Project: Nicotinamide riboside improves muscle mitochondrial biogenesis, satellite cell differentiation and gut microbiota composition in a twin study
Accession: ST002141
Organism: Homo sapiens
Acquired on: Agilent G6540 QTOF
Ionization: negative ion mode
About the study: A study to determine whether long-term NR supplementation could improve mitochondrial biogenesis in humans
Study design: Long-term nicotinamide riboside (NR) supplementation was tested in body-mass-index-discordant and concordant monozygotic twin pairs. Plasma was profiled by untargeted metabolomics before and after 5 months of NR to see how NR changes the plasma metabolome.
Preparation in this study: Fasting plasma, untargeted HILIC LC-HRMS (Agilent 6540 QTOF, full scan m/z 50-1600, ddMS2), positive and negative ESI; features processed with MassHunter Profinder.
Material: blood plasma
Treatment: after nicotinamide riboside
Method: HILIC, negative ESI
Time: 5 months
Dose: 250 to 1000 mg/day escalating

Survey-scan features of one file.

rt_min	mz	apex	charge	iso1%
1.50	671.001	7.6e2	-	-
1.50	284.996	7.5e2	-	-
1.51	574.250	1.1e3	-	-
1.51	410.993	1.1e3	-	-
1.51	526.995	9.0e2	-	-
1.51	222.765	8.4e2	-	-
1.51	478.994	8.3e2	-	-
1.51	661.004	8.2e2	-	-
1.51	726.996	8.2e2	-	-
1.51	923.006	8.2e2	-	-
1.51	316.988	8.1e2	-	-
1.51	715.003	8.1e2	-	-
1.51	642.997	7.8e2	-	-
1.51	428.994	7.7e2	-	-
1.51	771.002	7.6e2	-	-
1.52	352.990	9.8e2	-	-
1.52	302.991	9.4e2	-	-
1.52	907.014	7.8e2	-	-
1.52	811.001	7.5e2	-	-
1.53	593.000	9.0e2	-	-
1.53	617.000	8.8e2	-	-
1.53	847.011	8.1e2	-	-
1.53	717.010	7.9e2	-	-
1.54	518.994	1.1e3	-	-
1.54	656.995	8.8e2	-	-
1.54	679.002	8.7e2	-	-
1.54	809.004	8.2e2	-	-
1.54	298.993	7.7e2	-	-
1.54	296.997	7.7e2	-	-
1.54	707.000	7.4e2	-	-
1.55	568.999	9.2e2	-	-
1.55	574.996	8.6e2	-	-
1.55	695.006	8.3e2	-	-
1.55	754.993	7.8e2	-	-
1.56	554.995	1.2e3	-	-
1.56	458.990	1.1e3	-	-
1.56	460.994	8.3e2	-	-
1.56	415.001	8.2e2	-	-
1.56	658.992	7.9e2	-	-
1.57	336.993	9.3e2	-	-
1.57	176.998	7.8e2	-	-
1.57	242.988	7.7e2	-	-
1.57	403.001	7.7e2	-	-
1.57	412.993	7.5e2	-	-
1.58	524.996	9.2e2	-	-
1.58	598.998	9.1e2	-	-
1.58	564.998	8.7e2	-	-
1.58	342.989	8.0e2	-	-
1.59	579.000	8.1e2	-	-
1.59	608.994	7.9e2	-	-
1.60	437.000	8.7e2	-	-
1.60	659.002	8.3e2	-	-
1.60	322.995	8.0e2	-	-
1.60	687.008	7.9e2	-	-
1.61	558.999	1.1e3	-	-
1.61	440.994	1.1e3	-	-
1.61	562.994	9.2e2	-	-
1.61	673.000	8.9e2	-	-
1.61	496.997	8.2e2	-	-
1.62	332.999	1.1e3	-	-
1.62	663.002	9.1e2	-	-
1.62	587.005	8.9e2	-	-
1.62	372.989	8.5e2	-	-
1.62	705.003	7.7e2	-	-
1.62	575.004	7.7e2	1	58
1.62	500.276	7.6e2	-	-
1.62	475.001	7.5e2	-	-
1.63	466.993	9.7e2	-	-
1.63	772.996	7.7e2	-	-
1.63	861.005	7.5e2	-	-
1.64	841.016	9.3e2	-	-
1.64	689.006	8.4e2	-	-
1.64	697.003	8.4e2	-	-
1.64	833.011	8.1e2	-	-
1.64	681.009	7.6e2	-	-
1.65	476.993	9.6e2	-	-
1.65	405.003	8.3e2	-	-
1.65	378.993	8.2e2	-	-
1.65	690.998	7.6e2	-	-
1.65	625.001	7.5e2	-	-
1.66	284.998	9.0e2	-	-
1.66	590.998	9.0e2	-	-
1.66	261.000	8.3e2	-	-
1.66	628.998	8.1e2	-	-
1.66	444.989	8.0e2	-	-
1.66	398.993	7.8e2	-	-
1.66	709.003	7.7e2	-	-
1.67	508.994	1.1e3	-	-
1.67	519.002	1.0e3	-	-
1.67	340.999	9.9e2	-	-
1.67	505.002	9.9e2	-	-
1.67	420.994	9.2e2	-	-
1.67	634.994	9.0e2	-	-
1.67	292.988	7.9e2	-	-
1.68	402.996	9.1e2	-	-
1.68	511.002	8.6e2	-	-
1.68	470.991	8.5e2	-	-
1.68	384.990	7.7e2	-	-
1.69	386.994	1.1e3	-	-
1.69	486.999	9.6e2	-	-
1.69	396.997	8.7e2	-	-
1.69	633.000	8.3e2	-	-
1.69	783.004	7.5e2	-	-
1.70	661.001	9.8e2	-	-
1.70	594.996	8.8e2	-	-
1.70	394.991	8.2e2	-	-
1.70	492.995	8.2e2	-	-
1.70	280.985	8.1e2	-	-
1.70	969.012	7.6e2	-	-
1.71	379.000	9.1e2	-	-
1.71	556.995	8.4e2	-	-
1.71	795.005	7.9e2	-	-
1.71	574.995	7.8e2	-	-
1.71	727.000	7.7e2	-	-
1.72	338.995	9.6e2	-	-
1.72	724.997	8.1e2	-	-
1.72	474.993	8.1e2	-	-
1.72	891.009	8.1e2	-	-
1.72	525.000	7.5e2	-	-
1.73	551.000	9.9e2	-	-
1.73	512.999	9.1e2	-	-
1.73	546.999	8.0e2	-	-
1.74	356.998	1.1e3	-	-
1.74	645.001	1.0e3	-	-
1.74	450.992	8.8e2	-	-
1.74	711.003	8.7e2	-	-
1.74	476.277	7.8e2	-	-
1.74	478.995	7.6e2	-	-
1.74	651.003	7.5e2	-	-
1.74	1033.992	7.5e2	-	-
1.75	458.994	9.3e2	-	-
1.75	364.993	9.2e2	-	-
1.75	733.003	8.6e2	-	-
1.75	538.991	8.3e2	-	-
1.75	258.998	8.1e2	-	-
1.75	841.001	7.8e2	-	-
1.75	779.011	7.8e2	-	-
1.76	420.999	8.9e2	-	-
1.76	424.990	7.9e2	-	-
1.77	318.983	9.3e2	-	-
1.77	352.989	8.5e2	-	-
1.77	743.005	8.3e2	-	-
1.78	446.990	1.0e3	-	-
1.78	602.993	1.0e3	-	-
1.78	533.002	9.3e2	-	-
1.78	636.997	8.1e2	-	-
1.78	643.000	8.1e2	-	-
1.78	605.002	7.9e2	-	-
1.78	298.997	7.6e2	-	-
1.79	500.996	9.6e2	-	-
1.79	532.995	9.0e2	-	-
1.79	582.994	8.2e2	-	-
1.79	686.997	8.0e2	-	-
1.79	835.006	7.9e2	-	-
1.79	536.996	7.8e2	-	-
1.80	681.002	8.2e2	-	-
1.80	694.999	8.1e2	-	-
1.80	735.000	8.1e2	-	-
1.80	825.004	8.0e2	-	-
1.80	476.989	7.9e2	-	-
1.80	566.994	7.7e2	-	-
1.80	759.001	7.6e2	-	-
1.80	312.993	7.5e2	-	-
1.80	458.987	7.5e2	-	-
1.81	499.001	1.2e3	-	-
1.81	414.995	8.8e2	-	-
1.81	462.997	8.5e2	-	-
1.81	481.003	8.5e2	-	-
1.82	751.006	7.6e2	-	-
1.82	897.004	7.5e2	-	-
1.83	637.004	1.1e3	-	-
1.83	803.003	7.7e2	-	-
1.84	540.995	1.1e3	-	-
1.84	677.003	9.9e2	-	-
1.84	624.998	8.8e2	-	-
1.84	479.001	8.5e2	-	-
1.84	707.001	8.4e2	-	-
1.84	444.997	8.2e2	-	-
1.84	725.006	7.9e2	-	-
1.84	498.997	7.6e2	-	-
1.84	280.994	7.6e2	-	-
1.85	577.005	9.0e2	-	-
1.85	668.998	8.8e2	-	-
1.85	396.999	8.6e2	-	-
1.85	663.002	8.5e2	-	-
1.85	516.996	8.4e2	-	-
1.85	510.995	8.4e2	-	-
1.85	348.996	8.1e2	-	-
1.85	646.993	8.0e2	-	-
1.86	436.990	1.0e3	-	-
1.86	366.996	9.7e2	-	-
1.86	288.995	9.1e2	-	-
1.86	807.003	9.0e2	-	-
1.86	341.003	8.8e2	-	-
1.86	744.999	8.5e2	-	-
1.86	567.003	8.4e2	-	-
1.86	424.986	8.4e2	-	-
1.86	474.991	8.1e2	-	-
1.86	660.998	8.1e2	-	-
1.86	831.009	8.0e2	-	-
